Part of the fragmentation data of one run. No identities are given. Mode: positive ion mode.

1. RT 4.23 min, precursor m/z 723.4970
| m/z | интенсивность (%) |
| :-: | :-: |
| 83.0885 | 21 |
| 85.0301 | 22 |
| 86.0984 | 22 |
| 107.0877 | 23 |
| 120.0829 | 25 |
| 227.1772 | 23 |
| 253.1957 | 29 |
| 255.2117 | 100 |
| 282.1041 | 34 |
| 301.1133 | 24 |
| 379.0582 | 36 |
| 397.3069 | 45 |
| 485.1075 | 24 |
| 532.0530 | 25 |
| 594.1678 | 39 |
| 693.1622 | 26 |
| 695.1921 | 34 |
| 707.2694 | 23 |

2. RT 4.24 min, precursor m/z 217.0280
| m/z | интенсивность (%) |
| :-: | :-: |
| 119.0735 | 20 |
| 143.0832 | 38 |
| 146.0607 | 19 |
| 160.1223 | 25 |
| 161.0947 | 19 |
| 171.0805 | 18 |
| 175.0953 | 23 |
| 178.1157 | 22 |
| 190.0481 | 23 |
| 201.0504 | 35 |
| 201.0717 | 20 |
| 202.0809 | 21 |
| 203.0819 | 23 |
| 203.1318 | 45 |
| 203.1449 | 100 |
| 204.0971 | 21 |
| 205.0955 | 27 |
| 206.1064 | 21 |

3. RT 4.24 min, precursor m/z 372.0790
| m/z | интенсивность (%) |
| :-: | :-: |
| 231.1766 | 15 |
| 269.1663 | 19 |
| 282.0757 | 100 |
| 283.0822 | 58 |
| 315.1701 | 63 |
| 315.2292 | 15 |
| 318.0590 | 15 |
| 330.0414 | 15 |
| 333.1296 | 20 |
| 340.0814 | 25 |
| 343.0766 | 15 |
| 354.1365 | 20 |
| 355.1071 | 23 |
| 356.0939 | 22 |
| 357.1469 | 16 |
| 357.1782 | 35 |
| 357.2189 | 34 |
| 357.2531 | 19 |

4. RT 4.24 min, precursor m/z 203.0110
| m/z | интенсивность (%) |
| :-: | :-: |
| 91.0533 | 18 |
| 105.0695 | 25 |
| 121.0689 | 18 |
| 128.0482 | 28 |
| 157.0965 | 27 |
| 164.0647 | 47 |
| 165.0548 | 49 |
| 171.0519 | 49 |
| 171.0637 | 28 |
| 173.0617 | 18 |
| 175.0756 | 35 |
| 177.0512 | 100 |
| 185.0626 | 17 |
| 187.0391 | 38 |
| 188.0391 | 16 |
| 188.0767 | 28 |
| 189.0534 | 26 |
| 191.0865 | 27 |

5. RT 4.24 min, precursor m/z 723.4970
| m/z | интенсивность (%) |
| :-: | :-: |
| 157.1015 | 58 |
| 160.1330 | 27 |
| 211.1371 | 31 |
| 253.1948 | 32 |
| 255.2051 | 28 |
| 262.1060 | 37 |
| 322.1026 | 27 |
| 331.1129 | 30 |
| 354.1105 | 32 |
| 377.0571 | 28 |
| 409.1091 | 32 |
| 450.1816 | 32 |
| 492.1057 | 47 |
| 594.1396 | 100 |
| 616.3326 | 28 |
| 690.2832 | 26 |
| 691.3224 | 29 |
| 694.2471 | 43 |

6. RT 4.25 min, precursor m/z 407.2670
| m/z | интенсивность (%) |
| :-: | :-: |
| 111.0561 | 47 |
| 188.0662 | 13 |
| 249.1601 | 8 |
| 262.0760 | 10 |
| 348.2001 | 7 |
| 350.0709 | 7 |
| 365.1880 | 10 |
| 369.2021 | 100 |
| 370.2056 | 12 |
| 379.1702 | 7 |
| 380.0879 | 7 |
| 389.1861 | 7 |
| 389.2747 | 21 |
| 390.1031 | 6 |
| 390.2162 | 7 |
| 392.1067 | 6 |
| 393.0584 | 6 |
| 393.1560 | 7 |

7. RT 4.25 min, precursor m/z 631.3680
| m/z | интенсивность (%) |
| :-: | :-: |
| 123.1149 | 36 |
| 194.1171 | 32 |
| 245.1123 | 35 |
| 303.0548 | 38 |
| 317.1381 | 34 |
| 318.0251 | 33 |
| 319.1013 | 40 |
| 388.1196 | 40 |
| 396.2137 | 36 |
| 411.1223 | 30 |
| 419.2197 | 100 |
| 441.2139 | 30 |
| 473.1381 | 36 |
| 501.1467 | 30 |
| 502.2543 | 40 |
| 542.0200 | 34 |
| 612.3675 | 34 |
| 615.4340 | 35 |

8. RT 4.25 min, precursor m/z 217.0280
| m/z | интенсивность (%) |
| :-: | :-: |
| 119.0812 | 10 |
| 159.0699 | 10 |
| 159.0833 | 13 |
| 161.0546 | 12 |
| 161.1318 | 16 |
| 165.0531 | 12 |
| 174.0908 | 15 |
| 175.0692 | 11 |
| 177.0554 | 20 |
| 177.0934 | 13 |
| 191.1017 | 19 |
| 199.0744 | 15 |
| 201.0498 | 29 |
| 201.0651 | 13 |
| 202.0584 | 17 |
| 203.0877 | 18 |
| 203.1428 | 100 |
| 206.1079 | 11 |

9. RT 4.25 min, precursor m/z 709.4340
| m/z | интенсивность (%) |
| :-: | :-: |
| 135.0415 | 66 |
| 136.0766 | 92 |
| 188.1383 | 67 |
| 263.1421 | 82 |
| 288.1152 | 87 |
| 343.1204 | 70 |
| 349.1552 | 61 |
| 366.1468 | 61 |
| 370.1508 | 74 |
| 381.0924 | 100 |
| 502.2173 | 70 |
| 579.2727 | 87 |
| 586.2147 | 63 |
| 589.1965 | 74 |
| 590.2872 | 95 |
| 673.2443 | 68 |
| 679.3499 | 94 |
| 709.4252 | 73 |

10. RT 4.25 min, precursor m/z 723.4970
| m/z | интенсивность (%) |
| :-: | :-: |
| 147.1156 | 40 |
| 192.0549 | 44 |
| 253.1920 | 70 |
| 254.2045 | 94 |
| 255.2074 | 79 |
| 271.2126 | 40 |
| 398.1405 | 39 |
| 402.1550 | 50 |
| 424.1506 | 37 |
| 447.1424 | 47 |
| 536.2126 | 87 |
| 541.0986 | 44 |
| 566.1448 | 37 |
| 570.1707 | 37 |
| 594.1341 | 100 |
| 595.1510 | 49 |
| 649.3268 | 47 |
| 718.1642 | 42 |

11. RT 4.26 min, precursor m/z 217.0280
| m/z | интенсивность (%) |
| :-: | :-: |
| 121.0992 | 20 |
| 139.0388 | 20 |
| 149.0655 | 22 |
| 157.0928 | 24 |
| 159.0800 | 31 |
| 170.0823 | 28 |
| 174.0900 | 27 |
| 175.0733 | 20 |
| 177.0555 | 24 |
| 177.0916 | 54 |
| 179.0318 | 19 |
| 189.0619 | 41 |
| 200.9764 | 21 |
| 202.0734 | 25 |
| 202.0865 | 21 |
| 203.0874 | 25 |
| 203.1437 | 100 |
| 206.0781 | 19 |

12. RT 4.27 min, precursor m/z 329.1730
| m/z | интенсивность (%) |
| :-: | :-: |
| 160.0994 | 5 |
| 230.1766 | 12 |
| 231.1843 | 17 |
| 232.1858 | 4 |
| 260.1519 | 10 |
| 267.1728 | 5 |
| 271.2174 | 100 |
| 272.2202 | 15 |
| 313.2261 | 6 |

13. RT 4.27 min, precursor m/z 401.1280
| m/z | интенсивность (%) |
| :-: | :-: |
| 211.0499 | 100 |
| 248.7439 | 61 |
| 251.1777 | 50 |
| 271.1481 | 60 |
| 278.2478 | 88 |
| 296.2617 | 53 |
| 317.1328 | 51 |
| 328.0782 | 58 |
| 329.2231 | 56 |
| 330.1053 | 54 |
| 331.0968 | 61 |
| 356.2838 | 94 |
| 358.0912 | 62 |
| 360.1324 | 51 |
| 376.1792 | 63 |
| 383.1044 | 60 |
| 383.2017 | 63 |
| 384.2713 | 52 |

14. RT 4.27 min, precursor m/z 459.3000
| m/z | интенсивность (%) |
| :-: | :-: |
| 208.1340 | 43 |
| 250.1062 | 19 |
| 282.0730 | 19 |
| 286.1093 | 27 |
| 296.1086 | 25 |
| 300.0836 | 38 |
| 354.2636 | 24 |
| 382.2578 | 33 |
| 400.2689 | 75 |
| 413.1651 | 26 |
| 441.2908 | 25 |
| 441.3085 | 22 |
| 442.2760 | 88 |
| 442.3125 | 100 |
| 443.2786 | 46 |
| 443.3105 | 19 |
| 444.2045 | 21 |
| 445.2304 | 26 |

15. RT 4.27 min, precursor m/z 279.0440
| m/z | интенсивность (%) |
| :-: | :-: |
| 184.1302 | 8 |
| 201.0471 | 96 |
| 202.0478 | 25 |
| 210.1837 | 11 |
| 211.1083 | 8 |
| 235.0758 | 8 |
| 237.1290 | 8 |
| 238.0515 | 10 |
| 250.1105 | 8 |
| 251.1334 | 8 |
| 254.0858 | 8 |
| 261.1051 | 9 |
| 261.1218 | 9 |
| 262.1086 | 100 |
| 263.1037 | 20 |
| 264.0471 | 11 |
| 265.0578 | 8 |
| 279.0433 | 10 |

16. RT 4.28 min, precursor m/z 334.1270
| m/z | интенсивность (%) |
| :-: | :-: |
| 232.1847 | 12 |
| 242.1182 | 10 |
| 262.1598 | 16 |
| 266.1404 | 10 |
| 271.2169 | 19 |
| 272.2130 | 23 |
| 272.2274 | 13 |
| 273.2241 | 86 |
| 288.1572 | 14 |
| 291.1583 | 9 |
| 295.0606 | 10 |
| 297.1224 | 15 |
| 298.0691 | 15 |
| 310.0823 | 14 |
| 316.0776 | 15 |
| 319.1687 | 9 |
| 319.2034 | 12 |
| 320.1122 | 100 |

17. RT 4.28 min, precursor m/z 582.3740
| m/z | интенсивность (%) |
| :-: | :-: |
| 120.0802 | 21 |
| 136.0760 | 16 |
| 152.0552 | 24 |
| 211.1394 | 14 |
| 286.1814 | 21 |
| 313.1235 | 20 |
| 315.0649 | 13 |
| 360.1084 | 13 |
| 415.0976 | 32 |
| 450.3056 | 100 |
| 451.3072 | 15 |
| 453.1687 | 14 |
| 466.2085 | 14 |
| 564.2068 | 27 |
| 565.1971 | 30 |
| 566.1780 | 16 |
| 567.2953 | 18 |
| 568.1722 | 13 |

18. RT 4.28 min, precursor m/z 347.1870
| m/z | интенсивность (%) |
| :-: | :-: |
| 232.1277 | 7 |
| 239.1466 | 6 |
| 267.0690 | 10 |
| 267.1079 | 6 |
| 304.0961 | 7 |
| 306.1060 | 7 |
| 308.0631 | 10 |
| 313.0672 | 10 |
| 320.0926 | 5 |
| 321.0794 | 16 |
| 321.1234 | 25 |
| 329.1189 | 6 |
| 329.1989 | 11 |
| 330.1683 | 6 |
| 331.0808 | 100 |
| 331.2393 | 13 |
| 332.0861 | 10 |
| 347.1877 | 14 |

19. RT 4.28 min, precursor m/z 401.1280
| m/z | интенсивность (%) |
| :-: | :-: |
| 150.0155 | 44 |
| 161.0963 | 45 |
| 195.1056 | 51 |
| 257.0709 | 100 |
| 274.0269 | 55 |
| 291.1681 | 49 |
| 302.0621 | 49 |
| 317.1223 | 44 |
| 319.0779 | 47 |
| 325.0945 | 47 |
| 330.0665 | 56 |
| 340.2668 | 62 |
| 341.0570 | 70 |
| 356.2803 | 74 |
| 358.0474 | 57 |
| 361.0678 | 64 |
| 386.1266 | 48 |
| 386.1920 | 43 |

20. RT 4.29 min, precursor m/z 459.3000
| m/z | интенсивность (%) |
| :-: | :-: |
| 135.0455 | 51 |
| 136.0727 | 52 |
| 250.0960 | 41 |
| 296.1151 | 40 |
| 301.1050 | 38 |
| 318.0976 | 40 |
| 354.2702 | 48 |
| 358.1077 | 55 |
| 413.2355 | 48 |
| 416.1720 | 64 |
| 417.1657 | 64 |
| 442.1507 | 48 |
| 442.2704 | 90 |
| 442.3009 | 100 |
| 442.3203 | 78 |
| 443.2870 | 64 |
| 444.1690 | 42 |
| 445.1968 | 41 |

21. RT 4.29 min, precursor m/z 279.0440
| m/z | интенсивность (%) |
| :-: | :-: |
| 173.0508 | 7 |
| 180.1020 | 17 |
| 181.1051 | 7 |
| 192.0997 | 62 |
| 193.1031 | 12 |
| 201.0451 | 88 |
| 202.0499 | 10 |
| 206.1156 | 6 |
| 221.1316 | 11 |
| 250.1288 | 8 |
| 251.1436 | 7 |
| 260.1598 | 15 |
| 261.1279 | 7 |
| 261.1641 | 6 |
| 262.0730 | 8 |
| 262.1068 | 100 |
| 263.1076 | 16 |
| 265.1231 | 7 |

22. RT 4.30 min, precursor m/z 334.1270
| m/z | интенсивность (%) |
| :-: | :-: |
| 167.0668 | 18 |
| 230.1154 | 18 |
| 259.0654 | 17 |
| 265.1065 | 17 |
| 273.2244 | 24 |
| 279.0821 | 17 |
| 295.0624 | 27 |
| 304.1525 | 100 |
| 305.0799 | 16 |
| 316.1491 | 15 |
| 318.2390 | 16 |
| 319.1309 | 39 |
| 319.1456 | 16 |
| 320.1096 | 30 |
| 320.1315 | 17 |

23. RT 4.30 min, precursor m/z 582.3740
| m/z | интенсивность (%) |
| :-: | :-: |
| 86.0965 | 16 |
| 152.0547 | 52 |
| 185.1665 | 12 |
| 197.1322 | 13 |
| 213.1609 | 15 |
| 227.1736 | 27 |
| 296.0943 | 14 |
| 357.2502 | 66 |
| 371.0642 | 13 |
| 378.0981 | 12 |
| 396.0668 | 12 |
| 450.0822 | 20 |
| 450.3070 | 100 |
| 451.3085 | 19 |
| 564.1818 | 13 |
| 564.2346 | 14 |
| 566.1664 | 16 |
| 567.1953 | 14 |

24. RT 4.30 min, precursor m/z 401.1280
| m/z | интенсивность (%) |
| :-: | :-: |
| 219.0369 | 18 |
| 273.1233 | 17 |
| 289.0704 | 85 |
| 303.2061 | 29 |
| 313.0952 | 11 |
| 331.0411 | 17 |
| 355.0814 | 12 |
| 357.0795 | 14 |
| 357.1060 | 12 |
| 367.2198 | 11 |
| 372.1053 | 12 |
| 373.0912 | 100 |
| 374.0833 | 13 |
| 383.0804 | 20 |
| 384.0801 | 14 |
| 384.2179 | 11 |
| 385.2307 | 17 |
| 386.2383 | 12 |

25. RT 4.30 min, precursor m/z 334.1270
| m/z | интенсивность (%) |
| :-: | :-: |
| 168.1065 | 11 |
| 246.0751 | 13 |
| 248.9732 | 13 |
| 274.0734 | 25 |
| 275.0710 | 10 |
| 276.1324 | 23 |
| 277.1195 | 14 |
| 287.0444 | 31 |
| 288.2258 | 13 |
| 293.0996 | 11 |
| 294.1704 | 18 |
| 302.0655 | 10 |
| 304.1544 | 100 |
| 305.1442 | 10 |
| 309.0761 | 11 |
| 315.2137 | 13 |
| 319.1335 | 25 |
| 320.1151 | 16 |

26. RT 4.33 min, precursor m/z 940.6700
| m/z | интенсивность (%) |
| :-: | :-: |
| 183.1484 | 26 |
| 211.1445 | 18 |
| 216.1019 | 18 |
| 233.1281 | 30 |
| 294.1805 | 55 |
| 312.1940 | 21 |
| 330.1812 | 100 |
| 331.1815 | 20 |
| 407.2648 | 25 |
| 480.2572 | 29 |
| 498.2756 | 29 |
| 516.2559 | 27 |
| 565.3502 | 15 |
| 583.3597 | 47 |
| 593.3429 | 43 |
| 594.3474 | 21 |
| 611.3530 | 50 |
| 612.3578 | 25 |

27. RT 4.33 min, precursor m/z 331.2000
| m/z | интенсивность (%) |
| :-: | :-: |
| 173.0462 | 13 |
| 231.1901 | 23 |
| 247.0785 | 14 |
| 250.0155 | 61 |
| 251.0116 | 14 |
| 269.0327 | 13 |
| 271.2173 | 100 |
| 272.2215 | 19 |
| 275.1720 | 18 |
| 288.1150 | 14 |
| 291.0401 | 31 |
| 291.0713 | 13 |
| 291.0994 | 15 |
| 316.0248 | 30 |
| 316.1273 | 13 |
| 316.2334 | 17 |
| 317.1195 | 15 |
| 331.2032 | 48 |

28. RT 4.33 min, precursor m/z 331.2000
| m/z | интенсивность (%) |
| :-: | :-: |
| 220.1015 | 13 |
| 231.1890 | 15 |
| 250.0147 | 83 |
| 250.0323 | 15 |
| 251.0162 | 16 |
| 251.1314 | 14 |
| 259.1440 | 18 |
| 268.0266 | 24 |
| 271.2170 | 100 |
| 272.2192 | 16 |
| 288.1077 | 13 |
| 291.0343 | 36 |
| 291.0468 | 14 |
| 293.0461 | 20 |
| 313.1200 | 16 |
| 314.0993 | 14 |
| 314.2025 | 15 |
| 317.0671 | 19 |

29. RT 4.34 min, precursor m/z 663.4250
| m/z | интенсивность (%) |
| :-: | :-: |
| 85.0300 | 20 |
| 95.0899 | 21 |
| 147.1142 | 21 |
| 157.1024 | 22 |
| 159.0878 | 22 |
| 253.1926 | 100 |
| 254.1994 | 28 |
| 271.2038 | 24 |
| 344.0800 | 24 |
| 378.0828 | 20 |
| 395.2891 | 24 |
| 498.1895 | 21 |
| 532.1830 | 23 |
| 645.2809 | 82 |
| 645.3250 | 19 |
| 646.2629 | 26 |
| 646.3004 | 24 |
| 647.2349 | 25 |

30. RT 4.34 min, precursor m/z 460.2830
| m/z | интенсивность (%) |
| :-: | :-: |
| 278.2482 | 9 |
| 293.2101 | 7 |
| 294.2441 | 8 |
| 322.2361 | 15 |
| 336.2523 | 22 |
| 338.2710 | 15 |
| 354.2632 | 27 |
| 364.2460 | 10 |
| 376.1848 | 8 |
| 378.2614 | 12 |
| 382.2582 | 25 |
| 396.2760 | 8 |
| 400.2693 | 43 |
| 414.2823 | 13 |
| 424.2673 | 9 |
| 442.2805 | 100 |
| 443.2797 | 27 |
| 460.2877 | 49 |

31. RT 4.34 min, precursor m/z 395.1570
| m/z | интенсивность (%) |
| :-: | :-: |
| 167.0351 | 19 |
| 236.0913 | 100 |
| 237.0935 | 18 |
| 250.1067 | 55 |
| 253.1967 | 34 |
| 282.0965 | 13 |
| 296.1138 | 87 |
| 297.1121 | 12 |
| 349.1790 | 45 |
| 350.1834 | 10 |
| 353.0642 | 9 |
| 353.1918 | 55 |
| 354.1928 | 22 |
| 367.0775 | 10 |
| 378.1491 | 10 |
| 379.1683 | 11 |
| 379.2121 | 11 |
| 380.2782 | 9 |

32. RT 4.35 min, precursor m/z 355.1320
| m/z | интенсивность (%) |
| :-: | :-: |
| 120.0811 | 78 |
| 192.1013 | 100 |
| 208.0973 | 63 |
| 222.1020 | 23 |
| 258.1472 | 26 |
| 270.0776 | 46 |
| 271.2177 | 37 |
| 276.1591 | 60 |
| 286.1723 | 32 |
| 294.1745 | 38 |
| 309.1588 | 63 |
| 312.1808 | 83 |
| 314.0668 | 40 |
| 336.1733 | 24 |
| 336.1866 | 40 |
| 337.1891 | 61 |
| 338.1359 | 40 |
| 338.2029 | 24 |

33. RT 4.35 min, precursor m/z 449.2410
| m/z | интенсивность (%) |
| :-: | :-: |
| 231.1407 | 24 |
| 251.1404 | 23 |
| 253.1633 | 18 |
| 269.1553 | 19 |
| 289.1968 | 17 |
| 325.2163 | 43 |
| 335.1974 | 34 |
| 353.2094 | 40 |
| 371.2187 | 100 |
| 372.2245 | 22 |
| 378.1557 | 25 |
| 385.2321 | 20 |
| 389.2312 | 83 |
| 405.1959 | 18 |
| 413.2305 | 25 |
| 431.2011 | 21 |
| 431.2390 | 25 |
| 435.2491 | 43 |

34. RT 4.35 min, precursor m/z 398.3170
| m/z | интенсивность (%) |
| :-: | :-: |
| 123.0437 | 28 |
| 289.0692 | 21 |
| 299.0698 | 21 |
| 313.0789 | 36 |
| 323.0903 | 22 |
| 336.2445 | 28 |
| 336.2632 | 36 |
| 340.2408 | 19 |
| 341.0666 | 26 |
| 354.2630 | 100 |
| 355.0791 | 29 |
| 355.2610 | 20 |
| 365.1312 | 44 |
| 370.1022 | 23 |
| 380.2822 | 22 |
| 383.1037 | 19 |
| 383.1493 | 48 |
| 384.1096 | 19 |

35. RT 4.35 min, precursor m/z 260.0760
| m/z | интенсивность (%) |
| :-: | :-: |
| 140.0700 | 100 |
| 143.0810 | 31 |
| 154.0885 | 98 |
| 180.0654 | 29 |
| 186.0545 | 32 |
| 189.0572 | 45 |
| 199.0739 | 31 |
| 199.1234 | 62 |
| 204.0607 | 41 |
| 218.0796 | 41 |
| 232.1149 | 38 |
| 232.1370 | 56 |
| 241.0845 | 42 |
| 242.0880 | 55 |
| 242.1106 | 37 |
| 244.1012 | 41 |
| 246.0741 | 46 |
| 248.1280 | 42 |

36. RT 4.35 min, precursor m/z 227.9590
| m/z | интенсивность (%) |
| :-: | :-: |
| 138.0580 | 32 |
| 141.0735 | 20 |
| 143.0831 | 18 |
| 152.0193 | 26 |
| 153.0496 | 19 |
| 161.0616 | 26 |
| 166.9895 | 79 |
| 168.0870 | 20 |
| 180.0078 | 73 |
| 181.0134 | 33 |
| 183.0783 | 19 |
| 185.0883 | 20 |
| 188.0692 | 39 |
| 189.0813 | 19 |
| 194.9807 | 66 |
| 202.0824 | 19 |
| 212.9926 | 100 |
| 213.1260 | 18 |

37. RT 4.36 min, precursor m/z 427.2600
| m/z | интенсивность (%) |
| :-: | :-: |
| 173.1380 | 8 |
| 250.1369 | 9 |
| 251.1785 | 16 |
| 263.0514 | 27 |
| 311.0879 | 11 |
| 337.2360 | 12 |
| 339.0884 | 12 |
| 357.2003 | 9 |
| 369.1007 | 14 |
| 380.1106 | 17 |
| 386.1126 | 9 |
| 386.1911 | 8 |
| 387.0978 | 11 |
| 387.1154 | 8 |
| 397.0849 | 8 |
| 409.3033 | 100 |
| 410.3047 | 29 |
| 411.2933 | 10 |

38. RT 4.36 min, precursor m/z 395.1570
| m/z | интенсивность (%) |
| :-: | :-: |
| 197.0853 | 33 |
| 236.0913 | 92 |
| 250.1013 | 35 |
| 253.1913 | 100 |
| 295.1051 | 33 |
| 296.1099 | 64 |
| 305.0857 | 46 |
| 323.0911 | 55 |
| 339.0903 | 34 |
| 351.0873 | 40 |
| 352.0797 | 42 |
| 353.0931 | 34 |
| 353.1870 | 42 |
| 355.1633 | 47 |
| 361.0718 | 70 |
| 367.0847 | 34 |
| 369.0950 | 50 |
| 381.0944 | 43 |

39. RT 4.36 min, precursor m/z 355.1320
| m/z | интенсивность (%) |
| :-: | :-: |
| 173.0970 | 22 |
| 253.0922 | 16 |
| 265.1563 | 20 |
| 271.2159 | 18 |
| 272.0919 | 20 |
| 276.1587 | 30 |
| 280.0949 | 76 |
| 286.0729 | 18 |
| 310.0692 | 16 |
| 314.1031 | 22 |
| 322.1093 | 20 |
| 325.0981 | 22 |
| 326.1032 | 31 |
| 329.1807 | 34 |
| 337.2147 | 16 |
| 339.1976 | 24 |
| 340.1154 | 100 |
| 341.1142 | 18 |

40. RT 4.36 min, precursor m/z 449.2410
| m/z | интенсивность (%) |
| :-: | :-: |
| 230.0866 | 34 |
| 308.1132 | 35 |
| 371.2227 | 34 |
| 377.0855 | 35 |
| 378.1546 | 51 |
| 389.2362 | 55 |
| 390.0895 | 33 |
| 406.1599 | 30 |
| 406.2635 | 32 |
| 407.1259 | 29 |
| 410.0873 | 42 |
| 411.0827 | 31 |
| 424.0872 | 36 |
| 424.1199 | 36 |
| 431.2399 | 46 |
| 432.2896 | 34 |
| 435.1912 | 40 |
| 435.2487 | 100 |

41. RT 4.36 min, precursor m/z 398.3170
| m/z | интенсивность (%) |
| :-: | :-: |
| 298.0998 | 30 |
| 305.0807 | 33 |
| 311.1875 | 30 |
| 313.1110 | 26 |
| 318.0147 | 29 |
| 333.0753 | 30 |
| 336.2422 | 36 |
| 336.2624 | 27 |
| 341.0733 | 34 |
| 341.0999 | 50 |
| 354.2564 | 39 |
| 359.0501 | 100 |
| 360.0486 | 28 |
| 369.0955 | 72 |
| 373.0910 | 25 |
| 379.2255 | 31 |
| 380.0856 | 42 |
| 383.0727 | 40 |

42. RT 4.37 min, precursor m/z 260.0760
| m/z | интенсивность (%) |
| :-: | :-: |
| 105.0701 | 38 |
| 107.0503 | 64 |
| 140.0666 | 41 |
| 149.0214 | 64 |
| 154.0869 | 100 |
| 162.1064 | 41 |
| 177.0703 | 36 |
| 200.1056 | 47 |
| 204.1333 | 36 |
| 215.0712 | 77 |
| 219.0604 | 58 |
| 220.1240 | 38 |
| 241.0856 | 62 |
| 245.0864 | 37 |
| 245.1341 | 62 |
| 246.1072 | 54 |
| 246.1194 | 44 |
| 249.0822 | 41 |

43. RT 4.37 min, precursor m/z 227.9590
| m/z | интенсивность (%) |
| :-: | :-: |
| 143.0856 | 35 |
| 145.1018 | 45 |
| 157.1008 | 39 |
| 160.0769 | 52 |
| 171.0826 | 42 |
| 173.0939 | 35 |
| 174.0319 | 37 |
| 183.1072 | 44 |
| 185.0965 | 54 |
| 187.1062 | 43 |
| 188.0681 | 100 |
| 189.0781 | 32 |
| 190.0657 | 47 |
| 200.0765 | 35 |
| 203.0376 | 58 |
| 209.0663 | 48 |
| 210.0939 | 36 |

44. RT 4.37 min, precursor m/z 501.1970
| m/z | интенсивность (%) |
| :-: | :-: |
| 86.0970 | 5 |
| 116.1080 | 5 |
| 250.1043 | 13 |
| 275.2026 | 5 |
| 301.1468 | 5 |
| 347.1491 | 7 |
| 353.1142 | 6 |
| 360.1171 | 5 |
| 368.0995 | 100 |
| 369.1044 | 31 |
| 370.1017 | 6 |
| 371.1288 | 5 |
| 373.1284 | 20 |
| 391.1494 | 11 |
| 472.1939 | 33 |
| 484.1973 | 5 |
| 486.2179 | 7 |
| 501.1968 | 40 |

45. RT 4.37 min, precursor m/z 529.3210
| m/z | интенсивность (%) |
| :-: | :-: |
| 86.0975 | 9 |
| 120.0784 | 6 |
| 194.1171 | 6 |
| 199.1820 | 8 |
| 236.1495 | 12 |
| 330.0753 | 5 |
| 331.0787 | 57 |
| 332.0859 | 100 |
| 333.0869 | 18 |
| 471.1240 | 4 |
| 493.1165 | 4 |
| 500.1515 | 11 |
| 511.1736 | 4 |
| 511.2385 | 5 |
| 511.2604 | 5 |
| 513.1563 | 4 |
| 513.2619 | 5 |
| 529.3141 | 18 |

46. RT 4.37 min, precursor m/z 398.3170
| m/z | интенсивность (%) |
| :-: | :-: |
| 267.1673 | 44 |
| 295.0988 | 48 |
| 298.1260 | 52 |
| 316.1169 | 33 |
| 323.0864 | 38 |
| 324.0938 | 38 |
| 341.1049 | 53 |
| 342.1332 | 100 |
| 352.0846 | 34 |
| 354.2667 | 55 |
| 358.0546 | 43 |
| 359.0460 | 48 |
| 359.1290 | 32 |
| 361.0732 | 92 |
| 369.0939 | 63 |
| 379.0794 | 39 |
| 381.3017 | 44 |
| 383.1925 | 46 |

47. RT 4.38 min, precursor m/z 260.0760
| m/z | интенсивность (%) |
| :-: | :-: |
| 107.0529 | 32 |
| 140.0662 | 28 |
| 149.0600 | 27 |
| 154.0855 | 69 |
| 189.0792 | 28 |
| 201.0576 | 25 |
| 207.1011 | 40 |
| 223.0574 | 24 |
| 232.0902 | 36 |
| 233.0808 | 24 |
| 233.1348 | 29 |
| 241.0882 | 47 |
| 242.0785 | 75 |
| 242.9944 | 100 |
| 243.1175 | 59 |
| 245.0815 | 25 |
| 246.1400 | 39 |
| 248.1208 | 29 |

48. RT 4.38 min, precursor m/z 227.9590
| m/z | интенсивность (%) |
| :-: | :-: |
| 105.0680 | 24 |
| 133.0652 | 22 |
| 159.0377 | 21 |
| 163.0023 | 60 |
| 170.0569 | 25 |
| 183.0415 | 18 |
| 187.0799 | 45 |
| 188.0517 | 37 |
| 188.0686 | 100 |
| 189.0912 | 21 |
| 203.0367 | 19 |
| 204.0989 | 20 |
| 211.0474 | 33 |
| 212.0365 | 37 |
| 213.0859 | 24 |
| 214.0860 | 27 |
| 215.0855 | 20 |
| 216.0926 | 19 |

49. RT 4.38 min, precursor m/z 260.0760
| m/z | интенсивность (%) |
| :-: | :-: |
| 141.0753 | 100 |
| 163.0366 | 42 |
| 177.0493 | 49 |
| 188.0312 | 45 |
| 205.0891 | 69 |
| 207.0638 | 48 |
| 207.0823 | 39 |
| 219.1205 | 38 |
| 233.1214 | 48 |
| 234.1008 | 55 |
| 241.0704 | 44 |
| 242.0485 | 46 |
| 243.1023 | 79 |
| 244.0975 | 48 |
| 244.1297 | 44 |
| 245.1281 | 42 |
| 246.0737 | 73 |
| 246.1201 | 41 |

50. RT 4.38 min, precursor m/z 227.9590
| m/z | интенсивность (%) |
| :-: | :-: |
| 105.0694 | 29 |
| 133.0635 | 100 |
| 134.0675 | 41 |
| 155.0490 | 26 |
| 156.0966 | 23 |
| 163.0017 | 80 |
| 163.1405 | 27 |
| 176.0764 | 25 |
| 184.0938 | 22 |
| 186.0549 | 53 |
| 187.0437 | 46 |
| 187.0870 | 47 |
| 188.0658 | 61 |
| 211.0398 | 52 |
| 211.0808 | 39 |
| 212.0557 | 23 |
| 214.0872 | 63 |
| 216.0935 | 42 |

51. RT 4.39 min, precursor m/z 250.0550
| m/z | интенсивность (%) |
| :-: | :-: |
| 119.0498 | 2 |
| 188.0715 | 4 |
| 232.0973 | 100 |
| 233.1000 | 14 |
| 234.1075 | 4 |

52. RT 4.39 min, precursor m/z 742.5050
| m/z | интенсивность (%) |
| :-: | :-: |
| 70.0652 | 3 |
| 86.0961 | 4 |
| 132.0800 | 3 |
| 159.0916 | 18 |
| 160.0957 | 2 |
| 170.0590 | 3 |
| 199.1793 | 3 |
| 216.1017 | 26 |
| 233.1292 | 31 |
| 234.1315 | 5 |
| 256.1449 | 4 |
| 284.1341 | 2 |
| 330.1809 | 100 |
| 331.1849 | 17 |
| 499.2366 | 4 |
| 510.3065 | 3 |
| 516.2589 | 19 |
| 517.2637 | 6 |

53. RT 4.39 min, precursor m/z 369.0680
| m/z | интенсивность (%) |
| :-: | :-: |
| 129.0690 | 12 |
| 147.0798 | 16 |
| 167.0324 | 19 |
| 175.0760 | 37 |
| 201.0933 | 13 |
| 229.0873 | 21 |
| 267.0657 | 10 |
| 267.1013 | 14 |
| 277.0857 | 13 |
| 295.0950 | 26 |
| 313.1077 | 49 |
| 314.1095 | 11 |
| 323.0903 | 41 |
| 324.0943 | 15 |
| 341.1009 | 100 |
| 342.1054 | 23 |
| 351.0850 | 33 |
| 351.1873 | 9 |

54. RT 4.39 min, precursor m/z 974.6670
| m/z | интенсивность (%) |
| :-: | :-: |
| 183.1489 | 24 |
| 216.1018 | 20 |
| 233.1281 | 30 |
| 294.1821 | 41 |
| 312.1932 | 20 |
| 330.1812 | 100 |
| 331.1851 | 18 |
| 441.2493 | 19 |
| 459.2599 | 26 |
| 516.2643 | 25 |
| 583.3417 | 14 |
| 599.3351 | 15 |
| 617.3445 | 68 |
| 618.3498 | 24 |
| 627.3306 | 47 |
| 628.3309 | 15 |
| 645.3387 | 33 |
| 646.3399 | 18 |

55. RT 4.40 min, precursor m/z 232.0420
| m/z | интенсивность (%) |
| :-: | :-: |
| 147.0754 | 71 |
| 149.0213 | 43 |
| 151.0418 | 39 |
| 173.0564 | 100 |
| 187.0785 | 34 |
| 188.0684 | 36 |
| 189.0981 | 95 |
| 190.0576 | 55 |
| 191.0544 | 40 |
| 193.0525 | 43 |
| 193.0950 | 53 |
| 215.0330 | 85 |
| 215.1069 | 54 |
| 216.0660 | 52 |
| 218.1121 | 34 |
| 219.0688 | 34 |
| 219.1147 | 64 |
| 220.1236 | 43 |

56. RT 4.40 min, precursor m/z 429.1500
| m/z | интенсивность (%) |
| :-: | :-: |
| 120.0805 | 15 |
| 133.1037 | 13 |
| 136.0609 | 19 |
| 167.0358 | 21 |
| 236.0918 | 100 |
| 237.0982 | 14 |
| 251.0603 | 12 |
| 263.0503 | 14 |
| 271.2048 | 12 |
| 284.0900 | 21 |
| 330.0983 | 83 |
| 331.1063 | 14 |
| 372.0949 | 13 |
| 383.1543 | 18 |
| 385.1569 | 14 |
| 410.2758 | 14 |
| 410.3078 | 20 |
| 411.1294 | 15 |

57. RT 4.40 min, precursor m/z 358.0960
| m/z | интенсивность (%) |
| :-: | :-: |
| 242.1229 | 38 |
| 257.0433 | 20 |
| 274.1428 | 100 |
| 280.1004 | 24 |
| 284.0569 | 18 |
| 294.2446 | 38 |
| 312.2523 | 17 |
| 320.1475 | 67 |
| 326.1009 | 18 |
| 339.1746 | 24 |
| 339.2102 | 30 |
| 340.1164 | 46 |
| 340.2323 | 25 |
| 340.2517 | 21 |
| 341.2413 | 33 |
| 342.2449 | 18 |
| 343.1669 | 21 |
| 343.1987 | 20 |

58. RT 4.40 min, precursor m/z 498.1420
| m/z | интенсивность (%) |
| :-: | :-: |
| 258.0775 | 24 |
| 259.1452 | 18 |
| 331.0800 | 23 |
| 368.0948 | 39 |
| 369.0946 | 16 |
| 381.0919 | 18 |
| 398.1205 | 100 |
| 410.0866 | 73 |
| 411.0886 | 37 |
| 435.1075 | 31 |
| 452.1007 | 17 |
| 453.1130 | 19 |
| 480.2497 | 26 |
| 481.1871 | 17 |
| 481.3065 | 17 |
| 482.1490 | 15 |
| 482.2828 | 20 |
| 498.1400 | 64 |

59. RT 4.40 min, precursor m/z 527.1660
| m/z | интенсивность (%) |
| :-: | :-: |
| 190.0848 | 10 |
| 236.1474 | 17 |
| 273.1588 | 26 |
| 331.0816 | 100 |
| 332.0815 | 18 |
| 332.1040 | 12 |
| 353.1449 | 20 |
| 414.1873 | 13 |
| 451.1474 | 14 |
| 466.2302 | 73 |
| 467.2372 | 31 |
| 482.1368 | 8 |
| 494.1469 | 16 |
| 495.1231 | 12 |
| 509.2635 | 13 |
| 510.3223 | 8 |
| 510.3464 | 19 |
| 511.1611 | 9 |

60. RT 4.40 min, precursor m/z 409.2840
| m/z | интенсивность (%) |
| :-: | :-: |
| 111.0554 | 100 |
| 168.0541 | 16 |
| 191.9863 | 19 |
| 249.1586 | 16 |
| 251.0843 | 41 |
| 367.1897 | 32 |
| 369.1718 | 88 |
| 370.1592 | 23 |
| 372.1032 | 17 |
| 376.1656 | 27 |
| 382.0866 | 17 |
| 391.2419 | 17 |
| 391.2830 | 32 |
| 392.1129 | 16 |
| 392.1534 | 20 |
| 393.1949 | 16 |
| 394.1409 | 26 |
| 395.3017 | 22 |

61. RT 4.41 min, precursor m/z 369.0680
| m/z | интенсивность (%) |
| :-: | :-: |
| 147.0817 | 23 |
| 175.0750 | 23 |
| 201.0917 | 21 |
| 257.0788 | 27 |
| 267.0634 | 20 |
| 277.0842 | 25 |
| 295.0963 | 46 |
| 313.1064 | 57 |
| 323.0882 | 80 |
| 324.0919 | 22 |
| 330.1307 | 85 |
| 331.1318 | 21 |
| 341.1003 | 100 |
| 342.1048 | 37 |
| 351.0786 | 28 |
| 351.0964 | 20 |
| 351.1894 | 23 |
| 352.2901 | 22 |

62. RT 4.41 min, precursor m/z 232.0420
| m/z | интенсивность (%) |
| :-: | :-: |
| 190.0684 | 58 |
| 190.0849 | 78 |
| 202.0701 | 68 |
| 203.0351 | 67 |
| 206.0995 | 65 |
| 207.0828 | 44 |
| 213.0236 | 89 |
| 215.0322 | 71 |
| 216.0364 | 47 |
| 216.0699 | 48 |
| 216.1037 | 64 |
| 217.1019 | 62 |
| 218.1011 | 100 |
| 218.1166 | 44 |
| 219.1205 | 70 |
| 220.1194 | 53 |
| 221.1281 | 45 |
| 230.0903 | 87 |

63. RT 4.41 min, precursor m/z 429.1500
| m/z | интенсивность (%) |
| :-: | :-: |
| 127.0781 | 14 |
| 236.0882 | 20 |
| 284.0877 | 21 |
| 287.0617 | 14 |
| 347.1827 | 15 |
| 373.2465 | 19 |
| 383.1580 | 17 |
| 387.1678 | 77 |
| 388.1739 | 23 |
| 389.1102 | 20 |
| 389.1749 | 100 |
| 390.1182 | 16 |
| 390.1772 | 15 |
| 410.3053 | 19 |
| 411.1249 | 26 |
| 411.1808 | 14 |
| 415.0920 | 14 |
| 429.1534 | 53 |

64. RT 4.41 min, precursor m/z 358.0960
| m/z | интенсивность (%) |
| :-: | :-: |
| 216.1578 | 5 |
| 230.1171 | 6 |
| 233.1291 | 11 |
| 255.1108 | 40 |
| 256.1134 | 9 |
| 274.1040 | 38 |
| 275.1066 | 7 |
| 303.1819 | 4 |
| 312.2563 | 3 |
| 316.1026 | 5 |
| 321.1923 | 3 |
| 321.2100 | 4 |
| 339.2107 | 100 |
| 340.1189 | 9 |
| 340.2127 | 34 |
| 341.2135 | 8 |
| 342.2989 | 43 |
| 343.3010 | 10 |

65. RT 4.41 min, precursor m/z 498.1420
| m/z | интенсивность (%) |
| :-: | :-: |
| 208.1336 | 17 |
| 258.0758 | 8 |
| 331.0785 | 68 |
| 332.0754 | 14 |
| 355.1146 | 13 |
| 364.0884 | 10 |
| 368.0972 | 10 |
| 369.0970 | 10 |
| 381.0946 | 20 |
| 398.1219 | 100 |
| 399.1222 | 18 |
| 406.0926 | 10 |
| 410.0841 | 16 |
| 435.0992 | 16 |
| 438.1181 | 20 |
| 480.2684 | 10 |
| 481.3181 | 12 |
| 498.1346 | 19 |

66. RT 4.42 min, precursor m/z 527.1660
| m/z | интенсивность (%) |
| :-: | :-: |
| 236.1447 | 11 |
| 273.1569 | 22 |
| 336.0526 | 8 |
| 353.1494 | 9 |
| 362.0998 | 8 |
| 364.0731 | 14 |
| 364.0882 | 38 |
| 368.0764 | 48 |
| 392.0746 | 24 |
| 406.0905 | 33 |
| 438.1166 | 100 |
| 439.1227 | 11 |
| 456.1346 | 9 |
| 466.2350 | 36 |
| 467.2373 | 13 |
| 498.1420 | 37 |
| 509.2422 | 12 |
| 509.2710 | 19 |

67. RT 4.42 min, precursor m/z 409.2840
| m/z | интенсивность (%) |
| :-: | :-: |
| 111.0567 | 17 |
| 250.0995 | 6 |
| 301.1366 | 9 |
| 329.1331 | 22 |
| 334.1530 | 6 |
| 351.1648 | 14 |
| 364.1441 | 15 |
| 365.1496 | 8 |
| 367.1536 | 14 |
| 367.1773 | 7 |
| 367.2097 | 9 |
| 368.1722 | 10 |
| 369.1703 | 100 |
| 370.1689 | 13 |
| 371.2130 | 29 |
| 391.0758 | 7 |
| 392.2454 | 6 |
| 393.1848 | 9 |

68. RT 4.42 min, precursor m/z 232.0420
| m/z | интенсивность (%) |
| :-: | :-: |
| 135.0543 | 21 |
| 159.0780 | 13 |
| 177.0519 | 14 |
| 178.0828 | 14 |
| 179.0854 | 12 |
| 189.1027 | 100 |
| 190.0863 | 99 |
| 191.0629 | 19 |
| 191.0866 | 20 |
| 192.0670 | 16 |
| 192.0970 | 12 |
| 193.0970 | 13 |
| 206.1116 | 23 |
| 207.1158 | 15 |
| 215.0297 | 29 |
| 216.1008 | 59 |
| 217.0986 | 15 |
| 219.1149 | 19 |

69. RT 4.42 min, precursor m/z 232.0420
| m/z | интенсивность (%) |
| :-: | :-: |
| 135.0523 | 22 |
| 162.0855 | 19 |
| 175.0440 | 19 |
| 186.1139 | 22 |
| 189.1036 | 100 |
| 190.0848 | 75 |
| 190.1012 | 18 |
| 191.0645 | 23 |
| 191.0850 | 83 |
| 192.0686 | 30 |
| 193.0430 | 20 |
| 203.0386 | 20 |
| 206.0778 | 36 |
| 206.1187 | 45 |
| 215.0332 | 23 |
| 216.1016 | 57 |
| 217.1037 | 18 |
| 218.1127 | 22 |

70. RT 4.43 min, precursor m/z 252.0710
| m/z | интенсивность (%) |
| :-: | :-: |
| 234.1132 | 100 |
| 234.2414 | 2 |
| 235.1160 | 14 |

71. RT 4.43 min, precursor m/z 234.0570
| m/z | интенсивность (%) |
| :-: | :-: |
| 162.0899 | 48 |
| 172.0724 | 27 |
| 175.0751 | 28 |
| 177.0470 | 20 |
| 189.0998 | 46 |
| 190.0869 | 100 |
| 191.0896 | 28 |
| 192.0599 | 23 |
| 193.1020 | 28 |
| 194.1107 | 24 |
| 205.1084 | 23 |
| 206.0719 | 36 |
| 206.1090 | 30 |
| 206.1239 | 26 |
| 216.0997 | 59 |
| 218.0777 | 22 |
| 218.1092 | 40 |
| 219.1189 | 26 |

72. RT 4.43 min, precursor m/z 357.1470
| m/z | интенсивность (%) |
| :-: | :-: |
| 189.1025 | 2 |
| 230.1126 | 11 |
| 233.1287 | 24 |
| 234.1329 | 3 |
| 255.1102 | 95 |
| 256.1130 | 13 |
| 274.1046 | 100 |
| 275.1084 | 12 |
| 321.1977 | 4 |
| 339.2114 | 31 |
| 340.1173 | 4 |
| 340.1992 | 2 |
| 340.2203 | 5 |
| 342.0979 | 2 |
| 342.2983 | 6 |

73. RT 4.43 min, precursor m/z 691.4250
| m/z | интенсивность (%) |
| :-: | :-: |
| 86.0944 | 2 |
| 120.0824 | 2 |
| 255.1099 | 10 |
| 274.1054 | 14 |
| 357.1782 | 100 |
| 358.1800 | 21 |
| 359.1848 | 3 |

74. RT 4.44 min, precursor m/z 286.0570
| m/z | интенсивность (%) |
| :-: | :-: |
| 147.0462 | 60 |
| 148.0506 | 100 |
| 149.0584 | 56 |
| 176.0360 | 48 |
| 187.0704 | 37 |
| 205.0478 | 65 |
| 216.0703 | 35 |
| 225.1594 | 34 |
| 229.0506 | 47 |
| 233.8002 | 49 |
| 257.1250 | 34 |
| 258.0484 | 51 |
| 258.0710 | 36 |
| 258.1098 | 56 |
| 267.0601 | 67 |
| 269.1454 | 65 |
| 270.0559 | 35 |
| 272.0508 | 39 |

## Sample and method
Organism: Lecanicillium psalliotae
Instrument: Xevo TQ MS
Strain: H35
Medium: oats
Title: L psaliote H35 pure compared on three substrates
